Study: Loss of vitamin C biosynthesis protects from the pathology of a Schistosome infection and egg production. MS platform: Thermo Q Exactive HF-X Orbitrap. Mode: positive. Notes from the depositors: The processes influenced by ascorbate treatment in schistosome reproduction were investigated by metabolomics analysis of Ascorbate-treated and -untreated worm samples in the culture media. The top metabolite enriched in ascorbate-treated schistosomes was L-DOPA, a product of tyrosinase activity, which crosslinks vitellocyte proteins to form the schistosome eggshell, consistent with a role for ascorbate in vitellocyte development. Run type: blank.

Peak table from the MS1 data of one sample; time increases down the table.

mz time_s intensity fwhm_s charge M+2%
175.118 445 1.4e5 7 - -
117.102 445 1.4e5 17 - -
139.050 445 1.0e5 6 - -
120.041 445 8.7e4 16 - -
382.043 445 8.4e4 21 - -
263.061 445 8.1e4 6 - -
102.034 445 7.1e4 7 - -
663.451 445 6.8e4 17 - -
77.878 445 5.4e4 17 - -
130.053 447 1.9e5 6 - -
246.206 447 1.9e5 14 - -
146.081 447 1.4e5 19 - -
202.107 447 9.8e4 19 - -
193.094 447 6.5e4 14 - -
170.096 447 5.8e4 9 - -
147.547 447 5.1e4 7 - -
138.066 448 9.5e4 37 - -
239.148 448 8.5e4 10 - -
156.076 449 3.0e5 10 - -
145.133 449 1.2e5 8 - -
90.057 449 1.1e5 8 - -
153.065 449 1.0e5 6 - -
150.112 449 8.3e4 40 - -
420.318 449 7.2e4 7 - -
194.084 449 6.4e4 11 - -
217.129 449 6.3e4 15 - -
126.022 450 1.9e5 9 - -
208.169 450 1.2e5 13 - -
430.242 450 1.0e5 17 - -
74.061 450 6.1e4 7 - -
75.100 450 6.0e4 21 - -
105.074 451 6.0e4 8 - -
695.356 451 4.8e4 8 - -
140.107 451 4.7e4 10 - -
210.997 452 2.1e5 23 - -
87.044 452 8.2e4 9 - -
248.953 452 4.9e4 6 - -
146.092 453 9.8e5 13 - -
226.971 453 1.7e5 21 - -
195.122 453 1.1e5 9 - -
252.107 453 1.0e5 13 - -
206.991 453 5.8e4 7 - -
107.089 455 2.3e5 10 - -
190.050 455 6.2e4 6 - -
184.064 455 4.9e4 10 - -
147.109 456 7.2e5 6 - -
264.972 456 1.1e5 17 - -
637.303 456 9.9e4 24 - -
147.065 457 3.5e5 11 - -
147.085 457 2.3e5 6 - -
458.346 457 1.4e5 27 - -
417.003 457 1.3e5 11 - -
89.079 457 9.7e4 7 - -
146.608 458 3.1e5 6 - -
147.547 458 2.7e5 7 - -
225.418 458 2.4e5 15 - -
469.276 458 1.9e5 8 - -
502.372 458 1.5e5 35 - -
130.441 458 1.5e5 10 - -
213.159 458 1.3e5 34 - -
342.138 458 1.0e5 17 - -
286.150 458 9.3e4 11 - -
109.101 458 8.4e4 10 - -
590.424 458 7.8e4 44 - -
403.179 458 7.5e4 40 - -
101.071 459 1.2e6 11 - -
229.118 459 3.8e5 11 - -
91.054 459 3.0e5 8 - -
131.047 459 2.7e5 7 - -
85.028 459 2.7e5 9 - -
395.022 459 2.0e5 6 - -
358.163 459 1.9e5 6 - -
225.420 459 1.5e5 15 - -
543.114 459 1.3e5 7 - -
239.094 459 1.2e5 11 - -
401.029 459 9.5e4 7 - -
209.012 459 9.2e4 13 - -
77.823 459 8.4e4 8 - -
432.977 459 8.3e4 9 - -
102.034 459 7.9e4 28 - -
229.066 459 6.6e4 8 - -
100.039 459 5.9e4 30 - -
359.090 460 5.9e5 7 - -
148.073 460 4.2e5 10 - -
375.064 460 4.1e5 8 - -
446.119 460 3.3e5 10 - -
527.141 460 2.2e5 6 - -
221.084 460 1.8e5 17 - -
372.100 460 1.6e5 14 - -
187.126 460 1.6e5 18 - -
152.031 460 1.5e5 9 - -
144.065 460 1.5e5 9 - -
225.053 460 1.5e5 8 - -
337.096 460 1.4e5 6 - -
107.060 460 1.1e5 9 - -
391.038 460 1.0e5 8 - -
136.087 460 9.0e4 14 - -
331.092 460 8.2e4 8 - -
698.252 460 7.5e4 24 - -
77.880 460 7.2e4 13 - -
213.094 460 6.7e4 14 - -
77.823 460 6.4e4 10 - -
139.086 460 6.0e4 18 - -
212.164 460 5.0e4 13 - -
207.014 461 1.4e6 10 - -
147.080 461 1.1e6 7 - -
222.987 461 2.7e5 9 - -
147.082 461 2.6e5 9 - -
355.069 461 2.0e5 32 - -
258.144 461 1.7e5 14 - -
72.044 461 1.6e5 21 - -
379.048 461 1.4e5 10 - -
172.152 461 1.4e5 14 - -
310.200 461 7.7e4 30 - -
354.284 461 7.5e4 36 - -
147.080 463 1.4e6 5 - -
247.128 463 3.5e5 11 - -
80.049 463 3.4e5 15 - -
149.080 463 3.3e5 9 - -
262.200 463 1.8e5 25 - -
200.996 463 1.2e5 16 - -
546.399 463 1.1e5 23 - -
85.041 463 1.1e5 9 - -
130.039 463 1.0e5 16 - -
82.065 463 1.0e5 16 - -
149.082 463 9.5e4 13 - -
166.107 463 8.0e4 16 - -
77.868 463 7.9e4 14 - -
77.812 463 6.4e4 23 - -
145.097 464 3.0e5 11 - -
195.087 464 1.4e5 61 - -
90.071 464 1.1e5 16 - -
192.043 464 1.1e5 11 - -
183.061 464 8.9e4 11 - -
233.113 464 8.4e4 16 - -
106.050 465 4.3e5 9 - -
147.112 465 1.5e5 28 - -
370.294 465 1.1e5 14 - -
118.082 466 1.1e5 20 - -
388.126 466 5.8e4 34 - -
86.060 467 4.6e5 25 - -
159.112 467 1.6e5 50 - -
87.044 467 1.5e5 17 - -
89.071 467 1.3e5 22 - -
637.303 467 1.0e5 18 1 -
356.145 467 6.6e4 10 - -
98.919 467 4.6e4 16 - -
111.091 468 1.4e6 5 - -
87.092 468 5.6e5 5 - -
124.087 468 4.8e5 57 - -
139.122 468 2.6e5 9 - -
94.065 468 1.4e5 6 - -
155.081 468 1.2e5 6 - -
316.211 468 1.1e5 22 - -
179.063 468 5.0e4 17 - -
446.185 469 2.8e5 12 - -
87.055 469 1.9e5 9 - -
203.113 469 1.8e5 10 - -
116.034 469 6.5e4 9 - -
236.148 469 3.8e4 12 - -
177.024 471 1.8e5 10 - -
192.998 471 1.4e5 13 - -
155.042 471 8.8e4 12 - -
190.107 471 5.9e4 13 - -
150.112 471 5.4e4 17 - -
252.170 471 4.4e4 8 - -
420.318 471 4.1e4 22 - -
182.081 471 3.9e4 14 - -
171.149 472 1.3e6 74 - -
245.074 472 8.8e5 7 1 -
192.024 472 2.5e5 10 - -
167.154 472 1.4e5 13 - -
229.980 472 1.0e5 9 - -
421.172 472 9.4e4 13 - -
207.998 472 9.0e4 10 - -
89.107 472 6.2e4 30 - -
245.954 472 4.9e4 7 - -
215.103 472 4.9e4 18 - -
174.112 472 4.3e4 7 - -
173.092 472 4.2e4 13 - -
357.066 472 4.1e4 7 - -
261.048 473 2.3e5 8 - -
214.006 473 1.4e5 12 - -
199.039 473 5.3e4 42 - -
87.092 474 8.3e5 5 - -
138.055 474 6.4e5 5 - -
239.105 474 5.1e5 5 - -
96.044 474 5.1e5 5 - -
127.050 474 4.8e5 5 - -
176.139 474 4.5e5 8 - -
199.001 474 4.2e5 6 - -
141.065 474 3.8e5 5 - -
196.004 474 3.7e5 5 - -
73.076 474 3.7e5 5 - -
110.060 474 2.7e5 7 - -
139.050 474 2.0e5 5 - -
125.107 474 1.5e5 52 - -
175.118 474 1.2e5 6 - -
153.065 474 1.1e5 8 - -
126.066 474 1.1e5 24 - -
113.034 474 9.3e4 8 - -
117.066 474 8.9e4 15 - -
135.066 474 7.9e4 15 - -
132.065 474 7.4e4 15 - -
228.232 474 7.1e4 12 - -
137.065 474 6.8e4 12 - -
155.118 474 3.8e4 10 - -
372.103 475 7.3e4 9 - -
171.149 476 1.1e6 5 - -
276.166 476 2.1e5 10 - -
266.122 476 9.3e4 6 - -
150.058 476 7.9e4 15 - -
105.070 476 5.9e4 31 - -
112.039 476 3.6e4 10 - -
176.091 478 1.3e6 13 1 -
171.112 478 1.2e6 53 - -
131.118 478 1.2e6 37 - -
88.039 478 2.1e5 12 - -
227.113 478 1.8e5 10 - -
158.081 478 9.4e4 9 - -
212.153 478 6.1e4 12 - -
198.123 478 5.8e4 20 - -
118.093 478 4.7e4 15 - -
773.273 478 4.0e4 8 - -
250.092 478 3.9e4 9 - -
150.013 479 1.6e5 9 - -
165.987 479 8.0e4 5 - -
193.133 479 6.8e4 16 - -
140.107 479 5.4e4 15 - -
320.873 479 5.2e4 13 - -
772.270 479 4.7e4 17 - -
391.283 479 4.2e4 14 - -
540.329 479 3.7e4 10 - -
156.077 480 9.8e5 12 - -
200.058 480 4.8e4 14 - -
146.060 480 4.2e4 9 - -
244.932 480 3.9e4 14 - -
118.084 481 2.5e5 7 - -
153.065 481 1.1e5 10 - -
128.082 481 9.3e4 24 - -
122.079 481 7.8e4 10 - -
317.106 481 6.7e4 17 - -
190.049 481 4.2e4 21 - -
122.096 481 4.2e4 24 - -
220.081 482 1.1e5 12 - -
121.065 482 6.2e4 51 - -
124.039 483 4.0e5 5 - -
141.065 483 2.6e5 7 - -
112.050 483 2.2e5 5 - -
248.160 483 1.6e5 12 - -
201.086 483 9.4e4 12 - -
172.116 483 8.8e4 10 - -
95.085 483 8.6e4 21 - -
252.107 483 6.4e4 15 - -
214.058 483 5.9e4 7 - -
214.099 483 5.8e4 22 - -
169.097 483 5.5e4 30 - -
74.061 483 4.7e4 21 - -
230.247 483 4.4e4 16 - -
159.076 484 5.9e5 9 1 -
338.883 484 1.3e5 5 - -
228.195 484 1.1e5 5 - -
178.008 484 1.0e5 7 - -
198.084 484 9.2e4 8 - -
246.156 484 9.2e4 14 - -
189.073 484 8.4e4 6 - -
202.107 484 5.9e4 24 - -
344.227 484 5.5e4 32 - -
234.097 484 5.2e4 9 - -
77.869 484 4.4e4 13 - -
562.343 484 4.4e4 8 - -
628.379 484 4.4e4 10 - -
170.117 484 4.4e4 34 - -
139.086 484 4.3e4 6 - -
333.080 484 3.8e4 10 - -
90.091 486 1.5e6 8 - -
176.103 486 7.3e5 9 - -
134.044 486 6.5e5 10 - -
76.039 486 6.5e5 22 - -
950.932 486 6.9e4 7 - -
161.092 486 4.9e4 15 - -
403.060 487 8.5e4 13 - -
259.092 487 8.2e4 15 - -
193.982 487 6.2e4 15 - -
322.076 487 5.7e4 20 - -
382.081 487 4.5e4 16 - -
328.161 488 4.5e4 10 - -
87.092 489 7.7e5 8 - -
73.076 489 3.4e5 7 - -
387.086 489 1.4e5 9 - -
108.080 489 1.2e5 7 - -
365.104 490 1.5e6 13 1 -
214.090 490 4.1e5 28 - -
381.078 490 3.9e5 14 - -
360.149 490 3.0e5 14 - -
218.149 490 2.3e5 8 - -
205.081 490 1.8e5 14 - -
423.062 490 1.1e5 13 - -
456.199 490 1.1e5 7 - -
178.122 490 8.7e4 13 - -
184.073 490 7.9e4 12 - -
439.036 490 7.5e4 15 - -
576.191 490 6.6e4 10 - -
231.097 490 5.6e4 19 - -
348.069 490 5.3e4 13 - -
85.028 491 1.8e5 12 - -
534.139 491 6.6e4 8 - -
142.086 491 4.8e4 9 - -
82.065 491 4.3e4 52 - -
175.071 491 3.9e4 15 - -
138.055 493 1.0e6 5 - -
96.044 493 9.0e5 5 - -
199.001 493 8.1e5 9 - -
196.003 493 7.5e5 9 - -
239.105 493 7.1e5 5 - -
111.055 493 6.8e5 10 - -
110.060 493 6.0e5 5 - -
127.050 493 5.4e5 5 - -
176.139 493 4.5e5 14 - -
139.122 493 4.4e5 7 - -
141.066 493 3.8e5 5 - -
124.039 493 3.6e5 5 - -
316.210 493 3.0e5 6 - -
97.076 493 2.9e5 8 - -
112.050 493 2.6e5 5 - -
139.050 493 2.2e5 6 - -
153.065 493 2.1e5 9 - -
152.070 493 2.1e5 6 - -
94.065 493 1.9e5 8 - -
202.179 493 1.8e5 6 - -
117.102 493 1.6e5 7 - -
96.055 493 1.6e5 10 - -
430.242 493 1.4e5 7 - -
85.076 493 1.3e5 43 - -
261.048 493 1.3e5 7 - -
99.091 493 1.2e5 6 - -
131.053 493 1.1e5 9 - -
139.987 493 1.1e5 12 - -
167.081 493 1.0e5 15 - -
229.979 493 9.1e4 12 - -
155.081 493 9.1e4 27 - -
98.060 493 7.9e4 29 - -
225.418 493 7.8e4 8 - -
139.086 493 7.2e4 6 - -
140.082 493 7.0e4 8 - -
117.066 493 6.4e4 36 - -
182.031 493 6.3e4 13 - -
98.071 493 5.5e4 7 - -
144.101 493 5.1e4 13 - -
154.005 493 4.6e4 7 - -
388.253 493 4.5e4 53 - -
283.175 493 4.2e4 13 - -
560.327 493 4.1e4 7 - -
153.102 493 3.9e4 16 - -
102.055 494 1.3e6 7 1 -
250.050 494 8.9e5 10 1 -
192.024 494 3.5e5 8 - -
146.980 494 3.3e5 51 - -
219.097 494 2.8e5 14 - -
72.081 494 2.7e5 28 - -
346.330 494 2.0e5 23 - -
207.998 494 1.9e5 8 - -
249.107 494 1.9e5 10 - -
126.102 494 1.8e5 32 - -
214.006 494 1.4e5 9 - -
333.168 494 1.0e5 9 - -
405.198 494 1.0e5 10 - -
113.090 494 8.1e4 17 - -
200.058 494 7.1e4 9 - -
209.153 494 6.1e4 21 - -
245.954 494 5.5e4 10 - -
140.107 494 5.2e4 15 - -
227.102 494 4.5e4 13 - -
415.210 494 4.3e4 26 - -
556.120 494 4.2e4 6 - -
231.133 494 4.2e4 27 - -
241.154 494 3.7e4 7 - -
133.097 494 3.6e4 31 - -
171.076 495 1.4e5 8 - -
308.090 495 1.4e5 14 - -
207.017 495 8.2e4 8 - -
236.149 495 5.8e4 17 - -
112.039 495 4.6e4 15 - -
383.041 495 4.5e4 10 - -
634.451 495 4.2e4 21 - -
257.149 495 4.1e4 17 - -
213.094 495 3.9e4 10 - -
330.072 495 3.7e4 15 - -
162.076 496 1.0e5 67 - -
148.028 496 8.5e4 6 - -
200.128 496 5.8e4 45 - -
179.063 496 5.1e4 16 - -
212.038 497 5.3e4 28 - -
199.107 497 5.3e4 52 - -
699.254 497 4.6e4 12 - -
286.150 497 4.4e4 12 - -
103.086 497 3.9e4 29 - -
118.064 498 5.4e4 15 - -
188.092 498 4.4e4 22 - -
82.945 500 4.4e4 13 - -
